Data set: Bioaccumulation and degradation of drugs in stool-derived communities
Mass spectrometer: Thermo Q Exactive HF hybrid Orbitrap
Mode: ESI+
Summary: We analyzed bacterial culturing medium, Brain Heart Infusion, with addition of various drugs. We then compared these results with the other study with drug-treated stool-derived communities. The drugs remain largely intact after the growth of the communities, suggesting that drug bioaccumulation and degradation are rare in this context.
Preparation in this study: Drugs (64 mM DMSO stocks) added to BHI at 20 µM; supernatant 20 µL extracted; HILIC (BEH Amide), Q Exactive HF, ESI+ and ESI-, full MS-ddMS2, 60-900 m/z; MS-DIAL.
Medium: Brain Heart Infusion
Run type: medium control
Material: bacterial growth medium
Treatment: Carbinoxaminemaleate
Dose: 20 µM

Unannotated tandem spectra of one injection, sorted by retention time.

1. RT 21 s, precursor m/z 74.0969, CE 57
{57.607, 2}
{74.097, 100}

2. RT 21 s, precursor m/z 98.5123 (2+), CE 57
{55.935, 31}
{56.943, 100}
{57.935, 14}
{72.938, 83}
{87.004, 37}
{90.948, 24}
{113.964, 24}
{118.443, 6}
{131.975, 20}
{138.025, 7}
{142.370, 7}
{188.352, 7}

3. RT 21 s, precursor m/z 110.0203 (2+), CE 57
{69.739, 7}
{70.609, 6}
{71.033, 6}
{72.938, 22}
{74.009, 6}
{78.283, 7}
{78.298, 6}
{87.004, 100}
{90.948, 8}
{96.010, 27}
{113.964, 44}
{122.606, 7}
{131.974, 24}
{145.423, 7}
{146.886, 7}
{182.064, 7}

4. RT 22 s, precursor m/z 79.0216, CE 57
{61.011, 24}
{62.019, 7}
{62.991, 4}
{63.998, 100}
{79.022, 94}

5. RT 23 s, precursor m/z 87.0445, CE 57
{63.780, 2}
{87.044, 100}

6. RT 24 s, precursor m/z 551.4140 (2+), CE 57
{81.070, 42}
{83.086, 23}
{85.102, 32}
{88.969, 23}
{90.948, 31}
{95.086, 49}
{97.102, 20}
{109.102, 28}
{123.117, 15}
{146.974, 36}
{164.985, 92}
{239.237, 22}
{267.269, 42}
{313.274, 57}
{341.305, 100}
{357.209, 34}
{372.259, 16}
{375.221, 27}
{385.204, 19}
{403.214, 17}
{413.235, 34}
{431.247, 38}
{477.251, 15}
{487.272, 24}
{495.265, 16}
{505.283, 34}
{669.474, 15}
{725.500, 14}

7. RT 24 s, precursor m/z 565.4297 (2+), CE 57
{81.070, 27}
{83.086, 16}
{85.102, 20}
{88.969, 16}
{90.948, 23}
{95.086, 40}
{97.102, 20}
{109.102, 22}
{146.974, 19}
{164.985, 54}
{180.888, 15}
{253.145, 17}
{267.269, 35}
{282.278, 16}
{310.310, 14}
{341.305, 100}
{355.190, 14}
{357.209, 41}
{375.219, 22}
{386.276, 28}
{399.720, 25}
{400.221, 18}
{413.235, 39}
{431.245, 34}
{487.272, 27}
{505.282, 34}
{697.505, 17}
{753.532, 16}

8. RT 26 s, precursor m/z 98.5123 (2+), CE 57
{51.456, 9}
{55.935, 31}
{56.943, 100}
{57.943, 11}
{61.812, 7}
{70.065, 9}
{72.938, 86}
{83.995, 8}
{87.004, 33}
{90.948, 13}
{113.964, 19}

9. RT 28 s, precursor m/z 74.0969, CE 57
{56.050, 4}
{57.034, 1}
{57.070, 2}
{74.097, 100}

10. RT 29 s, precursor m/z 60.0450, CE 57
{60.045, 100}
{60.081, 1}

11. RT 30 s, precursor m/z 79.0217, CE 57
{61.011, 22}
{62.019, 7}
{62.990, 4}
{63.998, 100}
{79.022, 93}

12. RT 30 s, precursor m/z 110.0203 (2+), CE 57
{55.055, 14}
{56.044, 5}
{65.039, 17}
{67.042, 70}
{77.999, 9}
{80.050, 19}
{82.066, 100}
{87.004, 49}
{96.009, 19}
{112.040, 23}
{113.964, 17}
{131.975, 10}

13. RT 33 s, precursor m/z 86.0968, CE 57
{68.050, 10}
{69.034, 100}
{69.070, 14}
{86.097, 20}

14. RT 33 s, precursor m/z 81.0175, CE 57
{63.007, 23}
{64.015, 7}
{64.986, 4}
{65.994, 100}
{81.017, 97}

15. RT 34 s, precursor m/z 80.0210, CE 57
{62.011, 11}
{62.014, 28}
{62.990, 2}
{63.018, 3}
{63.022, 8}
{63.998, 62}
{64.998, 43}
{65.001, 55}
{80.025, 100}

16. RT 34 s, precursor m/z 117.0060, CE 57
{52.020, 31}
{71.069, 100}

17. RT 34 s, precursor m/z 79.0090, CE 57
{61.011, 23}
{62.019, 7}
{62.990, 4}
{63.998, 100}

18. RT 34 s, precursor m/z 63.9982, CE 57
{59.967, 10}
{61.691, 1}
{63.998, 100}

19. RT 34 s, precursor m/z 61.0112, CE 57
{58.996, 1}
{61.011, 100}

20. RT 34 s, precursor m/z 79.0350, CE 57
{61.011, 22}
{62.019, 8}
{62.990, 4}
{63.998, 100}

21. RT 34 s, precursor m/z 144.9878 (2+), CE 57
{55.935, 8}
{56.943, 3}
{61.011, 11}
{62.019, 100}
{62.930, 54}
{62.991, 3}
{70.958, 17}
{71.930, 3}
{72.938, 19}
{79.022, 48}
{88.915, 4}
{90.948, 12}
{107.475, 4}
{114.986, 26}
{116.480, 23}
{116.909, 16}
{121.966, 73}
{123.992, 61}
{124.493, 4}
{126.494, 4}
{134.920, 42}
{150.951, 22}
{152.930, 20}
{153.938, 3}
{167.954, 10}
{168.962, 33}
{185.965, 34}

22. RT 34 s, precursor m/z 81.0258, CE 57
{63.007, 24}
{64.015, 7}
{64.986, 3}
{65.994, 100}

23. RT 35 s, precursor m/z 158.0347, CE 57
{61.011, 6}
{62.015, 4}
{63.998, 32}
{64.998, 5}
{65.002, 8}
{79.022, 100}
{80.021, 20}
{80.025, 67}
{95.050, 3}
{140.053, 5}

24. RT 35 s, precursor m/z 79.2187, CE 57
{61.011, 23}
{62.019, 7}
{62.991, 4}
{63.998, 100}

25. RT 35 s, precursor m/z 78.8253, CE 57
{61.011, 23}
{62.019, 7}
{62.991, 4}
{63.998, 100}

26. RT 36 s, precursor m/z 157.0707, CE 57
{61.011, 7}
{63.998, 22}
{79.022, 100}

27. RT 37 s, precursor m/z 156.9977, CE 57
{61.011, 6}
{63.998, 22}
{79.022, 100}

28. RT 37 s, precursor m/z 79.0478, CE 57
{61.011, 22}
{62.019, 7}
{62.990, 4}
{63.998, 100}

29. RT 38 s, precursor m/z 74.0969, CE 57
{56.050, 2}
{57.071, 2}
{57.356, 1}
{74.097, 100}

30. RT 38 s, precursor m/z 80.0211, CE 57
{62.011, 15}
{62.015, 41}
{62.991, 4}
{63.018, 5}
{63.022, 13}
{63.998, 100}
{64.998, 64}
{65.002, 82}
{80.021, 35}

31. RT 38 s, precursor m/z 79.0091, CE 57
{61.011, 23}
{62.019, 7}
{62.990, 4}
{63.998, 100}

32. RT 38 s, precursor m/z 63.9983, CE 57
{50.698, 2}
{59.967, 6}
{62.319, 2}
{63.998, 100}

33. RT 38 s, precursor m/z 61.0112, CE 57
{59.967, 5}
{61.011, 100}

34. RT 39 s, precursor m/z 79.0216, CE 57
{61.011, 23}
{62.019, 7}
{62.990, 4}
{63.998, 100}
{79.022, 88}

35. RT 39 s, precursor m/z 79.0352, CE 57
{61.011, 23}
{62.019, 7}
{62.991, 4}
{63.998, 100}

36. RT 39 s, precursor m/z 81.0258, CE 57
{63.007, 23}
{64.015, 7}
{64.986, 4}
{65.994, 100}

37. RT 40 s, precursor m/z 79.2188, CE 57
{61.011, 23}
{62.019, 7}
{62.991, 4}
{63.998, 100}

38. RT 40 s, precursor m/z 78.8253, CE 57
{61.011, 22}
{62.019, 8}
{62.991, 4}
{63.998, 100}

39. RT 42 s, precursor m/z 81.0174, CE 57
{63.007, 24}
{64.015, 8}
{64.986, 3}
{65.994, 100}
{81.017, 96}

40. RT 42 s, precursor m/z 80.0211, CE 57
{62.011, 15}
{62.015, 44}
{62.991, 4}
{63.018, 5}
{63.022, 12}
{63.998, 100}
{64.998, 65}
{65.002, 84}
{80.021, 39}

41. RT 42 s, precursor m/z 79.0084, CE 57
{61.011, 23}
{62.019, 8}
{62.991, 4}
{63.998, 100}

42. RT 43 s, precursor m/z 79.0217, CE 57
{61.011, 23}
{62.019, 7}
{62.991, 3}
{63.998, 100}
{79.022, 88}

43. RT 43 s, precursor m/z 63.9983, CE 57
{57.328, 2}
{57.605, 2}
{59.967, 10}
{63.998, 100}

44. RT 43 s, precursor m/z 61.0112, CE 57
{59.967, 4}
{61.011, 100}
{61.040, 23}
{61.048, 4}

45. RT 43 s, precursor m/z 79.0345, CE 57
{61.011, 23}
{62.019, 7}
{62.991, 4}
{63.998, 100}

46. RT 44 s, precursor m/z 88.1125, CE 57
{58.902, 3}
{70.066, 15}
{71.050, 24}
{88.113, 100}

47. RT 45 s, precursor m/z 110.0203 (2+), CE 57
{51.023, 6}
{53.360, 5}
{58.071, 37}
{65.039, 17}
{67.042, 27}
{67.132, 6}
{69.139, 5}
{80.050, 7}
{82.065, 38}
{82.070, 14}
{86.065, 7}
{87.005, 65}
{92.049, 10}
{96.009, 12}
{100.081, 100}
{112.039, 10}
{113.963, 25}
{131.975, 13}

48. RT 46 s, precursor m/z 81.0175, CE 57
{63.007, 23}
{64.015, 8}
{64.986, 4}
{65.994, 97}
{81.018, 100}

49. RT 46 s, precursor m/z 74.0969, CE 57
{56.050, 2}
{57.034, 1}
{57.070, 2}
{61.972, 1}
{74.097, 100}

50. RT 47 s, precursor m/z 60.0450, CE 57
{60.045, 100}
{60.081, 2}

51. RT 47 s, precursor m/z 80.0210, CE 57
{62.011, 10}
{62.015, 28}
{62.990, 2}
{63.018, 3}
{63.022, 9}
{63.998, 65}
{64.998, 41}
{65.002, 53}
{80.021, 24}
{80.025, 100}
